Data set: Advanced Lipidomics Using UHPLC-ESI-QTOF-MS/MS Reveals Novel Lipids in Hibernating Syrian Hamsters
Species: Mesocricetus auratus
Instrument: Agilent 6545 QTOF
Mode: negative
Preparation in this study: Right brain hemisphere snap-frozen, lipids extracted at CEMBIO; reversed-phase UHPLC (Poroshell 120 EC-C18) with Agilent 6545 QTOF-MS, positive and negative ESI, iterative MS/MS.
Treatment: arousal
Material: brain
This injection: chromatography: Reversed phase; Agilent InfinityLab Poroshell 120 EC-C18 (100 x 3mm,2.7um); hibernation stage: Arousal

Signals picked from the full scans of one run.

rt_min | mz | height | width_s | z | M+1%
12.62 | 1474.980 | 1.4e3 | 3 | - | -
12.62 | 755.651 | 9.8e2 | 12 | - | -
12.62 | 787.677 | 9.8e2 | 3 | - | -
12.62 | 1006.828 | 8.5e2 | 6 | 1 | 81
12.62 | 838.673 | 8.2e2 | 3 | - | -
12.62 | 470.277 | 3.4e3 | 65 | - | -
12.62 | 724.680 | 3.2e3 | 4 | - | -
12.62 | 1024.041 | 2.7e3 | 350 | - | -
12.62 | 680.654 | 2.0e3 | 4 | 1 | 44
12.62 | 760.657 | 1.2e3 | 4 | - | -
12.63 | 757.667 | 2.8e3 | 4 | 1 | 51
12.63 | 808.671 | 2.1e3 | 5 | 1 | 36
12.63 | 730.644 | 1.7e3 | 5 | 1 | 63
12.63 | 812.653 | 1.5e3 | 4 | 1 | 62
12.63 | 692.655 | 1.3e3 | 5 | 1 | 52
12.63 | 451.328 | 9.3e2 | 171 | - | -
12.64 | 722.665 | 3.6e3 | 4 | 1 | 60
12.64 | 753.566 | 1.8e3 | 89 | - | -
12.64 | 725.642 | 1.3e3 | 4 | - | -
12.64 | 1503.013 | 1.1e3 | 6 | - | -
12.64 | 101.001 | 9.6e2 | 6 | - | -
12.64 | 698.621 | 8.2e2 | 3 | - | -
12.67 | 433.317 | 1.3e3 | 78 | - | -
12.67 | 280.977 | 1.2e3 | 22 | - | -
12.67 | 1046.851 | 8.8e2 | 4 | 1 | 67
12.67 | 1020.835 | 2.2e3 | 4 | 1 | 61
12.68 | 605.021 | 1.4e3 | 90 | - | -
12.69 | 994.820 | 2.8e3 | 3 | 1 | 81
12.69 | 669.559 | 1.9e3 | 4 | 1 | 46
12.69 | 695.574 | 1.9e3 | 4 | 1 | 45
12.69 | 649.613 | 1.0e3 | 8 | - | -
12.69 | 667.593 | 7.9e2 | 6 | - | -
12.70 | 882.980 | 8.1e2 | 19 | - | -
12.70 | 199.097 | 7.8e2 | 15 | - | -
12.71 | 821.686 | 2.0e3 | 16 | - | -
12.72 | 1478.006 | 1.7e3 | 7 | 1 | 106
12.72 | 746.639 | 1.6e3 | 4 | - | -
12.72 | 713.586 | 1.4e3 | 4 | - | -
12.72 | 763.645 | 2.1e3 | 3 | 1 | 63
12.72 | 745.634 | 1.4e3 | 6 | - | -
12.72 | 1499.991 | 1.2e3 | 4 | 1 | 96
12.72 | 715.588 | 8.4e2 | 6 | - | -
12.73 | 711.613 | 6.1e3 | 3 | 1 | 53
12.73 | 687.569 | 1.0e3 | 4 | - | -
12.75 | 794.723 | 1.1e3 | 6 | 1 | 69
12.76 | 449.327 | 5.5e3 | 366 | - | -
12.76 | 695.546 | 8.0e2 | 13 | - | -
12.77 | 1427.994 | 2.8e3 | 4 | 1 | 87
12.77 | 1449.976 | 1.7e3 | 4 | 1 | 87
12.77 | 457.275 | 1.5e3 | 79 | - | -
12.77 | 724.681 | 4.9e3 | 4 | 1 | 42
12.77 | 774.673 | 1.9e3 | 4 | - | -
12.77 | 822.689 | 1.2e3 | 15 | - | -
12.77 | 238.073 | 8.5e2 | 6 | - | -
12.78 | 768.708 | 4.9e3 | 5 | 1 | 51
12.78 | 1454.009 | 3.0e3 | 4 | 1 | 89
12.78 | 739.700 | 2.3e3 | 4 | - | -
12.78 | 801.692 | 1.6e3 | 4 | 1 | 50
12.78 | 771.683 | 1.5e3 | 5 | 1 | 58
12.78 | 798.715 | 1.0e3 | 7 | 1 | 66
12.79 | 1475.992 | 2.2e3 | 4 | 1 | 93
12.79 | 739.658 | 9.8e2 | 7 | - | -
12.79 | 744.661 | 9.2e2 | 7 | - | -
12.79 | 1557.995 | 8.3e2 | 3 | 1 | 73
12.80 | 890.701 | 2.9e3 | 4 | 1 | 73
12.80 | 736.681 | 2.9e3 | 4 | 1 | 59
12.80 | 694.670 | 2.6e3 | 4 | 1 | 43
12.80 | 752.569 | 1.8e3 | 85 | - | -
12.81 | 138.018 | 8.6e2 | 27 | - | -
12.82 | 818.954 | 7.7e2 | 29 | - | -
12.83 | 526.964 | 8.3e2 | 6 | - | -
12.84 | 733.635 | 9.2e2 | 5 | - | -
12.85 | 707.617 | 8.0e2 | 4 | - | -
12.87 | 1060.875 | 1.0e3 | 8 | 1 | 75
12.87 | 381.231 | 7.9e2 | 22 | - | -
12.88 | 263.011 | 1.1e3 | 178 | - | -
12.89 | 725.631 | 1.2e3 | 6 | - | -
12.89 | 199.006 | 7.9e2 | 56 | - | -
12.90 | 622.983 | 8.7e2 | 327 | - | -
12.90 | 566.992 | 7.7e2 | 7 | - | -
12.91 | 751.645 | 9.7e2 | 5 | - | -
12.91 | 1048.868 | 7.8e2 | 5 | - | -
12.92 | 1034.859 | 1.7e3 | 8 | 1 | 72
12.92 | 808.738 | 1.9e3 | 5 | 1 | 67
12.92 | 835.702 | 1.6e3 | 15 | 1 | 68
12.92 | 1022.852 | 1.2e3 | 4 | 1 | 58
12.93 | 741.672 | 1.5e3 | 5 | 1 | 67
12.93 | 1008.844 | 1.2e3 | 10 | 1 | 67
12.93 | 811.713 | 8.8e2 | 5 | - | -
12.94 | 714.651 | 9.5e2 | 5 | - | -
12.94 | 842.960 | 8.5e2 | 20 | - | -
12.95 | 785.698 | 2.3e3 | 6 | 1 | 48
12.95 | 758.678 | 2.2e3 | 5 | 1 | 44
12.95 | 722.700 | 1.3e3 | 5 | 1 | 44
12.95 | 708.685 | 9.3e2 | 6 | - | -
12.97 | 327.182 | 1.2e3 | 59 | - | -
12.97 | 461.335 | 9.2e2 | 242 | - | -
12.98 | 1478.006 | 1.4e3 | 4 | 1 | 91
12.98 | 750.697 | 1.2e3 | 6 | 1 | 46
12.98 | 834.755 | 8.5e2 | 3 | - | -
12.99 | 1456.025 | 1.7e3 | 4 | 1 | 115
12.99 | 389.289 | 1.6e3 | 93 | - | -
12.99 | 1560.010 | 8.0e2 | 2 | - | -
13.00 | 876.813 | 1.6e3 | 4 | - | -
13.01 | 860.770 | 9.1e2 | 3 | 1 | 60
13.01 | 582.369 | 9.0e2 | 47 | - | -
13.02 | 721.634 | 2.1e3 | 6 | 1 | 52
13.02 | 450.330 | 2.3e3 | 241 | - | -
13.02 | 747.650 | 1.3e3 | 5 | 1 | 56
13.03 | 849.718 | 8.6e2 | 26 | - | -
13.05 | 1062.017 | 1.6e3 | 324 | - | -
13.06 | 345.014 | 2.9e3 | 336 | - | -
13.06 | 446.965 | 1.1e3 | 42 | - | -
13.07 | 137.024 | 7.7e2 | 14 | - | -
13.07 | 739.646 | 1.8e3 | 6 | 1 | 52
13.07 | 765.660 | 1.3e3 | 5 | 1 | 59
13.08 | 501.241 | 1.2e3 | 350 | - | -
13.09 | 521.529 | 4.3e3 | 6 | 1 | 46
13.10 | 583.244 | 1.0e3 | 215 | - | -
13.10 | 864.800 | 8.7e2 | 9 | 1 | 63
13.11 | 755.688 | 8.9e2 | 10 | 1 | 74
13.12 | 752.712 | 3.7e3 | 6 | 1 | 58
13.12 | 940.955 | 9.1e2 | 9 | - | -
13.12 | 199.169 | 1.3e3 | 182 | - | -
13.13 | 796.739 | 5.3e3 | 4 | 1 | 46
13.13 | 764.712 | 1.7e3 | 7 | - | -
13.13 | 772.693 | 1.1e3 | 7 | - | -
13.14 | 399.023 | 1.2e3 | 245 | - | -
13.14 | 799.714 | 1.2e3 | 5 | 1 | 54
13.16 | 1088.906 | 2.3e3 | 5 | 1 | 83
13.16 | 765.715 | 1.1e3 | 5 | - | -
13.16 | 552.029 | 8.4e2 | 22 | - | -
13.16 | 1125.887 | 8.2e2 | 8 | 1 | 66
13.17 | 195.024 | 9.0e2 | 29 | - | -
13.17 | 1037.878 | 1.3e3 | 11 | 1 | 43
13.17 | 313.166 | 1.3e3 | 87 | - | -
13.19 | 317.019 | 9.2e2 | 81 | - | -
13.19 | 734.963 | 8.3e2 | 40 | - | -
13.20 | 306.994 | 7.9e2 | 25 | - | -
13.22 | 1062.890 | 3.4e3 | 9 | 1 | 73
13.22 | 341.199 | 1.0e3 | 27 | - | -
13.22 | 1098.869 | 8.3e2 | 11 | - | -
13.22 | 877.797 | 1.7e3 | 6 | - | -
13.23 | 1122.913 | 8.6e2 | 7 | - | -
13.23 | 442.036 | 8.2e2 | 23 | - | -
13.25 | 861.675 | 1.3e3 | 4 | 1 | 77
13.25 | 720.589 | 8.3e2 | 90 | - | -
13.26 | 495.040 | 1.0e3 | 80 | - | -
13.26 | 753.661 | 9.4e2 | 12 | - | -
13.27 | 1036.875 | 1.7e3 | 10 | - | -
13.27 | 878.808 | 1.3e3 | 10 | 1 | 62
13.28 | 353.202 | 1.2e3 | 72 | - | -
13.30 | 940.954 | 9.8e2 | 5 | - | -
13.30 | 169.086 | 9.3e2 | 44 | - | -
13.30 | 742.683 | 8.5e2 | 7 | 1 | 68
13.31 | 769.703 | 1.3e3 | 6 | 1 | 55
13.31 | 750.732 | 8.6e2 | 5 | - | -
13.31 | 813.729 | 1.5e3 | 6 | 1 | 63
13.31 | 786.708 | 1.3e3 | 5 | 1 | 48
13.31 | 865.759 | 1.1e3 | 4 | - | -
13.32 | 862.786 | 4.4e3 | 4 | 1 | 65
13.33 | 535.545 | 3.5e3 | 6 | 1 | 52
13.33 | 785.666 | 1.9e3 | 5 | 1 | 76
13.33 | 1106.920 | 1.1e3 | 6 | 1 | 51
13.33 | 321.210 | 7.9e2 | 28 | - | -
13.34 | 1038.892 | 1.5e3 | 6 | 1 | 82
13.34 | 778.728 | 8.9e2 | 11 | 1 | 75
13.35 | 259.998 | 8.6e2 | 15 | - | -
13.35 | 157.086 | 8.4e2 | 92 | - | -
13.36 | 1064.908 | 2.2e3 | 6 | 1 | 57
13.36 | 997.012 | 2.1e3 | 348 | 1 | 21
13.36 | 888.801 | 2.1e3 | 5 | 1 | 58
13.36 | 552.025 | 8.7e2 | 12 | - | -
13.36 | 904.844 | 2.3e3 | 6 | 1 | 67
13.36 | 482.320 | 1.8e3 | 37 | - | -
13.36 | 288.994 | 8.5e2 | 66 | - | -
13.36 | 567.008 | 7.8e2 | 7 | - | -
13.38 | 842.961 | 8.7e2 | 21 | - | -
13.38 | 238.073 | 7.8e2 | 44 | - | -
13.39 | 591.019 | 1.1e3 | 71 | - | -
13.44 | 337.204 | 1.3e3 | 25 | - | -
13.44 | 892.833 | 1.2e3 | 9 | 1 | 74
13.44 | 864.801 | 8.9e2 | 9 | 1 | 62
13.45 | 304.046 | 1.2e3 | 84 | - | -
13.47 | 1038.892 | 1.5e3 | 5 | - | -
13.47 | 470.300 | 1.2e3 | 36 | - | -
13.49 | 446.965 | 1.1e3 | 26 | - | -
13.50 | 313.169 | 8.0e2 | 6 | - | -
13.51 | 780.744 | 3.1e3 | 7 | 1 | 66
13.51 | 824.770 | 2.1e3 | 8 | 1 | 71
13.51 | 417.209 | 8.9e2 | 52 | - | -
13.53 | 792.744 | 1.6e3 | 7 | 1 | 58
13.53 | 416.988 | 8.9e2 | 78 | - | -
13.55 | 550.564 | 8.4e2 | 18 | - | -
13.56 | 806.987 | 1.2e3 | 352 | - | -
13.56 | 1090.924 | 1.2e3 | 10 | 1 | 83
13.58 | 549.560 | 2.2e3 | 8 | - | -
13.62 | 905.828 | 3.0e3 | 9 | 1 | 74
13.62 | 120.923 | 8.5e2 | 29 | - | -
13.62 | 181.009 | 7.9e2 | 23 | - | -
13.63 | 647.027 | 2.9e3 | 323 | - | -
13.65 | 142.019 | 4.3e3 | 352 | - | -
13.65 | 1015.817 | 1.2e3 | 6 | 1 | 66
13.66 | 922.843 | 8.9e2 | 8 | - | -
13.66 | 552.029 | 8.8e2 | 13 | - | -
13.69 | 567.003 | 9.7e2 | 3 | - | -
13.69 | 636.007 | 7.7e2 | 24 | - | -
13.71 | 890.817 | 5.6e3 | 4 | 1 | 67
13.71 | 269.211 | 2.1e3 | 375 | - | -
13.72 | 794.760 | 4.3e3 | 11 | 1 | 57
13.72 | 893.793 | 1.2e3 | 4 | 1 | 64
13.72 | 797.735 | 1.0e3 | 8 | - | -
13.72 | 1066.922 | 9.4e2 | 10 | 1 | 63
13.72 | 1092.937 | 8.4e2 | 19 | 1 | 82
13.72 | 731.005 | 8.0e2 | 62 | - | -
13.73 | 838.785 | 2.4e3 | 10 | 1 | 60
13.73 | 298.155 | 1.3e3 | 40 | - | -
13.73 | 868.993 | 8.0e2 | 236 | - | -
13.76 | 1053.885 | 1.6e3 | 6 | 1 | 84
13.76 | 236.077 | 5.5e3 | 368 | - | -
13.76 | 563.026 | 8.3e2 | 26 | - | -
13.77 | 806.759 | 8.2e2 | 11 | 1 | 64
13.79 | 932.876 | 1.5e3 | 8 | 1 | 62
13.81 | 482.315 | 1.4e3 | 14 | - | -
13.81 | 563.576 | 1.7e3 | 9 | 1 | 44
13.81 | 482.319 | 1.6e3 | 14 | - | -
13.82 | 419.238 | 2.1e3 | 318 | - | -
13.83 | 312.171 | 3.6e3 | 344 | - | -
13.84 | 121.028 | 1.9e3 | 49 | - | -
13.84 | 224.023 | 9.7e2 | 16 | - | -
13.85 | 552.027 | 7.9e2 | 7 | - | -
13.86 | 921.868 | 9.6e2 | 10 | 1 | 52
13.86 | 893.837 | 8.0e2 | 7 | - | -
13.86 | 936.859 | 1.1e3 | 9 | - | -
13.86 | 842.961 | 7.8e2 | 26 | - | -
13.87 | 566.998 | 1.0e3 | 25 | - | -
13.88 | 818.950 | 8.0e2 | 27 | - | -
13.89 | 309.172 | 2.1e3 | 361 | - | -
13.89 | 920.864 | 1.7e3 | 8 | - | -
13.89 | 937.863 | 9.4e2 | 8 | - | -
13.90 | 199.096 | 9.2e2 | 154 | - | -
13.91 | 446.966 | 9.6e2 | 12 | - | -
13.91 | 382.376 | 9.9e2 | 75 | - | -
13.91 | 858.948 | 8.2e2 | 25 | - | -
13.91 | 127.075 | 7.9e2 | 28 | - | -
13.93 | 482.297 | 1.1e3 | 9 | - | -
13.95 | 808.775 | 1.9e3 | 9 | 1 | 62
13.95 | 393.170 | 1.6e3 | 259 | - | -
13.96 | 341.268 | 1.2e3 | 21 | - | -
13.96 | 790.945 | 8.8e2 | 97 | - | -
13.96 | 446.971 | 8.0e2 | 5 | - | -
13.97 | 577.592 | 1.1e3 | 19 | - | -
13.97 | 852.801 | 8.5e2 | 10 | 1 | 53
13.98 | 890.817 | 1.2e3 | 5 | 1 | 60
13.98 | 355.284 | 9.9e2 | 336 | - | -
13.98 | 801.007 | 8.2e2 | 22 | - | -
14.01 | 312.297 | 1.2e3 | 180 | - | -
14.01 | 482.319 | 1.5e3 | 144 | - | -
14.01 | 482.297 | 1.2e3 | 4 | - | -
14.02 | 820.775 | 1.1e3 | 9 | 1 | 62
14.03 | 446.962 | 9.2e2 | 9 | - | -
14.06 | 677.996 | 9.3e2 | 125 | - | -
14.07 | 591.017 | 9.2e2 | 23 | - | -
14.08 | 690.997 | 1.9e3 | 321 | - | -
14.08 | 402.998 | 1.4e3 | 321 | - | -
14.09 | 933.860 | 1.6e3 | 9 | - | -
14.09 | 934.871 | 1.6e3 | 8 | 1 | 52
14.09 | 571.192 | 7.7e2 | 61 | - | -
14.10 | 299.257 | 1.2e3 | 76 | - | -
14.10 | 731.004 | 9.1e2 | 46 | - | -
14.11 | 906.849 | 8.6e2 | 9 | 1 | 83
14.11 | 120.924 | 8.1e2 | 7 | - | -
14.11 | 563.025 | 8.0e2 | 54 | - | -
14.11 | 1051.945 | 8.7e2 | 328 | - | -
14.12 | 950.876 | 9.5e2 | 8 | 1 | 80
14.13 | 185.117 | 8.1e2 | 8 | - | -
14.14 | 719.589 | 2.3e3 | 89 | - | -
14.15 | 403.263 | 2.2e3 | 338 | - | -
14.15 | 446.968 | 8.5e2 | 4 | - | -
14.16 | 181.991 | 8.1e2 | 19 | - | -
14.18 | 353.202 | 1.2e3 | 57 | - | -
14.18 | 120.923 | 8.7e2 | 28 | - | -
14.20 | 137.024 | 8.1e2 | 18 | - | -
14.21 | 918.849 | 1.4e3 | 6 | 1 | 64
14.21 | 482.297 | 1.1e3 | 5 | - | -
14.21 | 822.790 | 2.4e3 | 9 | 1 | 61
14.21 | 169.086 | 8.0e2 | 110 | - | -
14.23 | 101.060 | 1.1e3 | 69 | - | -
14.25 | 225.994 | 8.3e2 | 74 | - | -
14.25 | 866.817 | 7.7e2 | 8 | 1 | 56
14.26 | 139.005 | 8.7e2 | 123 | - | -
14.26 | 585.208 | 7.9e2 | 24 | - | -
14.26 | 1079.977 | 9.5e2 | 341 | - | -
14.32 | 353.206 | 8.4e2 | 3 | - | -
14.33 | 842.962 | 8.3e2 | 18 | - | -
14.34 | 948.896 | 1.1e3 | 8 | 1 | 54
14.34 | 303.231 | 8.4e2 | 28 | - | -
14.36 | 242.965 | 8.1e2 | 87 | - | -
14.36 | 920.864 | 1.3e3 | 8 | 1 | 64
14.36 | 319.015 | 1.0e3 | 170 | - | -
14.37 | 964.891 | 1.2e3 | 9 | 1 | 71
14.39 | 227.200 | 2.7e3 | 424 | - | -
14.39 | 482.297 | 1.1e3 | 4 | - | -
14.39 | 389.029 | 8.7e2 | 237 | - | -
14.40 | 872.948 | 9.2e2 | 176 | - | -
14.40 | 446.968 | 8.9e2 | 11 | - | -
14.41 | 801.986 | 8.3e2 | 53 | - | -
14.41 | 567.002 | 9.1e2 | 19 | - | -
14.42 | 238.073 | 7.7e2 | 91 | - | -
14.43 | 605.022 | 1.5e3 | 164 | - | -
14.44 | 270.250 | 9.5e2 | 88 | - | -
14.44 | 858.947 | 8.7e2 | 96 | - | -
14.45 | 183.101 | 2.1e3 | 373 | - | -
14.46 | 509.019 | 1.5e3 | 323 | - | -
14.46 | 185.117 | 8.1e2 | 27 | - | -
14.47 | 237.080 | 9.8e2 | 56 | - | -
14.47 | 127.075 | 8.1e2 | 30 | - | -
14.48 | 523.032 | 2.3e3 | 336 | - | -
14.48 | 836.806 | 9.3e2 | 7 | - | -
14.50 | 704.986 | 8.5e2 | 116 | - | -
14.53 | 983.016 | 3.2e3 | 4 | - | -
14.53 | 776.962 | 1.1e3 | 289 | - | -
14.53 | 567.003 | 8.1e2 | 7 | - | -
14.54 | 181.990 | 9.1e2 | 11 | - | -
14.55 | 940.954 | 1.1e3 | 6 | - | -
14.55 | 482.298 | 9.0e2 | 6 | - | -
14.56 | 759.999 | 8.0e2 | 281 | - | -
14.56 | 359.186 | 9.5e2 | 73 | - | -
14.57 | 421.202 | 1.4e3 | 350 | - | -
14.57 | 801.011 | 8.1e2 | 4 | - | -
14.59 | 965.998 | 1.0e3 | 337 | - | -
14.61 | 139.005 | 8.2e2 | 32 | - | -
14.61 | 962.906 | 7.7e2 | 7 | 1 | 70
14.62 | 194.081 | 9.2e2 | 59 | - | -
14.62 | 860.928 | 7.7e2 | 6 | - | -
14.64 | 978.906 | 9.5e2 | 9 | - | -
14.65 | 430.016 | 9.3e2 | 11 | - | -
14.65 | 775.972 | 7.8e2 | 176 | - | -
14.66 | 241.216 | 3.3e3 | 368 | - | -
14.66 | 486.972 | 2.4e3 | 330 | - | -
14.67 | 232.169 | 1.4e3 | 68 | - | -
14.67 | 663.001 | 8.6e2 | 54 | - | -
14.68 | 934.880 | 8.6e2 | 10 | - | -
14.69 | 113.022 | 1.6e3 | 261 | - | -
14.69 | 482.296 | 8.5e2 | 3 | - | -
14.71 | 117.018 | 7.8e2 | 22 | - | -
14.71 | 687.022 | 1.1e3 | 141 | - | -
14.73 | 444.983 | 2.0e3 | 334 | - | -
14.73 | 898.962 | 1.4e3 | 311 | - | -
14.73 | 221.153 | 7.7e2 | 178 | - | -
14.75 | 259.998 | 7.8e2 | 9 | - | -
14.76 | 472.002 | 1.5e3 | 211 | - | -
14.80 | 225.994 | 9.3e2 | 4 | - | -
14.81 | 842.961 | 9.0e2 | 39 | - | -
14.81 | 940.955 | 1.0e3 | 3 | - | -
14.82 | 731.009 | 8.0e2 | 15 | - | -
14.83 | 850.822 | 1.1e3 | 7 | - | -
14.85 | 828.979 | 8.4e2 | 108 | - | -
14.86 | 185.080 | 1.2e3 | 13 | - | -
14.86 | 652.971 | 8.1e2 | 141 | - | -
14.88 | 173.080 | 8.6e2 | 13 | - | -
14.88 | 734.957 | 7.7e2 | 4 | - | -
14.89 | 279.231 | 1.9e3 | 272 | - | -
14.91 | 529.273 | 1.3e3 | 349 | 1 | 33
14.91 | 186.113 | 9.6e2 | 153 | - | -
14.93 | 992.922 | 1.2e3 | 8 | - | -
14.95 | 194.081 | 8.6e2 | 17 | - | -
14.97 | 948.895 | 1.2e3 | 8 | 1 | 86
14.98 | 537.029 | 7.9e2 | 319 | - | -
14.99 | 388.997 | 8.3e2 | 22 | - | -
15.03 | 297.152 | 5.1e3 | 344 | - | -
15.03 | 552.028 | 9.6e2 | 81 | - | -
15.09 | 326.186 | 4.8e3 | 342 | - | -
15.12 | 842.968 | 8.1e2 | 10 | - | -
15.13 | 591.017 | 8.9e2 | 34 | - | -
15.15 | 327.182 | 1.5e3 | 284 | - | -
15.15 | 1112.896 | 8.3e2 | 10 | 1 | 61
15.15 | 381.232 | 8.0e2 | 39 | - | -
15.17 | 788.966 | 8.6e2 | 25 | - | -
15.18 | 521.273 | 7.7e2 | 50 | - | -
15.19 | 418.325 | 8.6e2 | 102 | - | -
15.19 | 101.060 | 8.2e2 | 33 | - | -
15.20 | 771.016 | 2.0e3 | 324 | 1 | 21
15.21 | 1004.026 | 1.0e3 | 324 | - | -
15.25 | 137.024 | 8.2e2 | 8 | - | -
15.27 | 297.242 | 2.7e3 | 399 | 1 | 23
15.27 | 138.019 | 8.5e2 | 146 | - | -
15.27 | 1006.939 | 7.7e2 | 9 | - | -
15.28 | 962.910 | 9.0e2 | 8 | 1 | 65
15.30 | 676.995 | 8.1e2 | 65 | - | -
15.33 | 195.024 | 7.8e2 | 94 | - | -
15.34 | 566.999 | 7.8e2 | 10 | - | -
15.35 | 139.005 | 7.7e2 | 31 | - | -
15.37 | 446.969 | 8.2e2 | 10 | - | -
15.38 | 118.040 | 8.6e2 | 232 | - | -
15.39 | 117.018 | 8.7e2 | 58 | - | -
15.40 | 157.086 | 9.0e2 | 23 | - | -
15.40 | 482.297 | 7.9e2 | 16 | - | -
15.44 | 404.970 | 8.5e2 | 134 | - | -
15.44 | 353.204 | 7.9e2 | 3 | - | -
